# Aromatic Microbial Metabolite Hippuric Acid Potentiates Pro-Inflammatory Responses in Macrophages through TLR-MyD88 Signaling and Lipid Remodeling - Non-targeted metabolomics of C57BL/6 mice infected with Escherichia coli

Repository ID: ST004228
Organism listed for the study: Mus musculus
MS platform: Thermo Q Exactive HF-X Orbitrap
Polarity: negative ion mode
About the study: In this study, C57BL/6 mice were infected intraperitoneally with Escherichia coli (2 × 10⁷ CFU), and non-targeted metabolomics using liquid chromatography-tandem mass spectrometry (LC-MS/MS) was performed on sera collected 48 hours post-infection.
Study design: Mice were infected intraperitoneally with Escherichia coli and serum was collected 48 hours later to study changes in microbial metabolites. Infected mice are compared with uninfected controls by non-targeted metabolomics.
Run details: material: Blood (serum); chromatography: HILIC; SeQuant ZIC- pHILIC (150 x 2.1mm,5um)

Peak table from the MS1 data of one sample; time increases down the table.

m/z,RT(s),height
76.9700,532,1.1e6
346.8661,532,9.7e4
171.1390,533,1.9e6
93.0013,533,9.6e5
343.9949,533,3.1e5
115.0764,536,5.5e6
174.9469,536,3.9e5
93.0345,537,5.3e6
154.9473,537,1.7e6
96.9697,537,1.3e6
112.9855,537,8.8e5
398.8622,537,2.4e5
101.0607,538,5.6e6
194.9398,538,4.8e5
234.9238,538,4.3e5
172.9607,538,1.5e5
158.9520,539,2.9e6
129.0921,539,2.7e6
336.8986,539,2.5e6
93.0013,539,9.0e5
144.9754,539,2.3e5
330.9114,539,2.2e5
161.0455,540,4.3e5
358.8805,540,3.0e5
348.8642,540,9.7e4
277.9312,540,9.5e4
246.8882,540,9.4e4
418.8474,540,9.0e4
121.0294,541,4.7e6
76.9700,541,1.1e6
156.9460,541,5.1e5
518.8500,541,1.6e5
84.0091,542,2.1e6
147.0298,542,4.4e5
80.9747,544,1.1e6
440.8722,544,1.7e5
298.9136,545,2.7e5
143.1077,546,5.3e6
115.0400,546,9.3e5
131.0008,546,1.8e5
380.9055,546,1.1e5
87.0451,547,3.9e6
129.0921,547,2.9e6
263.0092,547,2.6e6
174.9566,547,2.4e6
284.9912,547,2.7e5
436.8578,547,1.5e5
244.9986,547,9.1e4
151.0563,548,1.3e6
174.0415,548,9.6e5
199.0376,548,2.4e5
146.0458,548,1.6e5
214.0342,548,1.4e5
190.0156,548,1.1e5
251.9850,548,8.9e4
156.9460,549,5.2e5
341.1088,549,2.1e5
334.0107,549,1.1e5
407.9736,549,1.0e5
107.0664,550,2.2e6
326.0250,550,1.8e6
134.0491,550,1.8e6
75.0087,550,8.3e5
404.0024,550,7.2e5
103.9989,550,6.7e5
327.1087,550,2.8e5
363.1478,550,1.3e5
481.9799,550,9.8e4
138.9875,550,9.6e4
151.0563,552,1.3e6
195.9058,552,1.3e6
152.0636,552,2.0e5
434.8851,552,1.1e5
93.0345,553,5.4e6
80.9747,553,2.6e6
234.0418,553,1.4e5
78.9590,556,1.7e6
162.9566,556,7.1e5
143.9156,556,1.2e5
220.9363,556,1.0e5
222.9235,557,1.9e6
94.9831,557,9.2e4
314.9069,558,3.4e6
84.0091,558,2.2e6
254.9400,558,1.8e6
180.9000,558,1.8e6
238.9262,558,8.7e5
218.9188,558,5.0e5
94.9796,558,3.6e5
418.8807,558,3.4e5
298.8931,558,2.9e5
322.8926,558,1.9e5
181.9001,558,1.8e5
375.8730,558,1.3e5
256.9368,558,1.1e5
236.9219,558,9.8e4
143.1077,559,5.7e6
157.1233,559,5.5e6
332.9174,559,3.9e6
410.8948,559,1.4e6
237.9290,559,1.3e6
93.0013,559,1.0e6
204.9129,559,7.8e5
140.9414,559,5.2e5
297.8957,559,5.0e5
160.9488,559,4.6e5
262.9258,559,3.5e5
292.0627,559,2.9e5
400.8701,559,2.4e5
360.8678,559,2.0e5
160.9562,559,1.6e5
223.9231,559,1.6e5
286.8949,559,1.5e5
470.8614,559,1.4e5
319.1064,559,1.4e5
422.8519,559,1.4e5
158.9481,559,1.2e5
236.9223,559,1.1e5
496.8583,559,1.0e5
326.8973,559,1.0e5
115.0764,561,5.6e6
87.0451,561,4.0e6
222.9235,561,3.3e6
162.9567,561,2.4e6
78.9590,561,2.2e6
282.8903,561,1.1e6
159.9515,561,7.1e5
488.8723,561,3.2e5
184.9386,561,2.7e5
240.9341,561,1.8e5
318.9113,561,1.7e5
180.9340,561,1.3e5
262.9160,561,1.2e5
224.9204,561,1.1e5
102.9566,561,1.0e5
244.9387,561,9.5e4
278.9207,561,9.4e4
261.9295,561,9.2e4
417.8843,561,9.2e4
296.8962,562,3.5e6
340.9031,562,9.3e5
374.8736,562,7.4e5
147.0298,562,6.6e5
258.8773,562,4.1e5
258.9114,562,2.3e5
300.9008,562,1.9e5
255.9396,562,1.8e5
198.9445,562,1.4e5
142.9490,562,1.1e5
392.8843,563,8.6e5
315.9062,563,5.2e5
316.9035,563,3.0e5
339.9067,563,2.4e5
270.8889,563,1.7e5
189.0405,563,1.0e5
376.8706,563,1.0e5
336.8548,563,9.7e4
101.0607,564,5.3e6
93.0346,564,5.1e6
121.0295,564,4.8e6
272.8834,564,3.1e6
96.9697,564,1.2e6
95.9801,564,1.0e6
192.9114,564,5.4e5
274.8804,564,2.4e5
114.9340,564,1.8e5
356.9079,564,1.5e5
118.9269,564,1.2e5
89.0244,565,1.1e6
75.0087,565,7.6e5
116.9285,567,4.2e6
195.9058,567,1.8e6
196.9027,567,2.9e5
137.0406,569,2.8e6
84.0091,569,2.1e6
350.8607,569,7.3e5
117.9286,569,3.8e5
101.0608,570,5.3e6
282.0077,570,1.7e6
359.9853,570,2.9e5
289.9937,570,2.1e5
275.9353,570,1.3e5
439.8759,570,9.3e4
108.0424,571,3.8e6
474.8429,571,6.4e5
283.0072,571,1.9e5
473.8464,571,1.7e5
77.0285,571,1.5e5
239.0741,571,1.3e5
284.0047,571,9.9e4
357.8842,572,9.1e4
195.9059,573,1.8e6
273.8832,573,6.6e5
156.9461,573,5.5e5
351.8605,573,2.1e5
196.9047,573,1.7e5
103.0036,573,1.3e5
252.8763,573,9.1e4
95.9802,574,1.0e6
428.8380,574,2.0e5
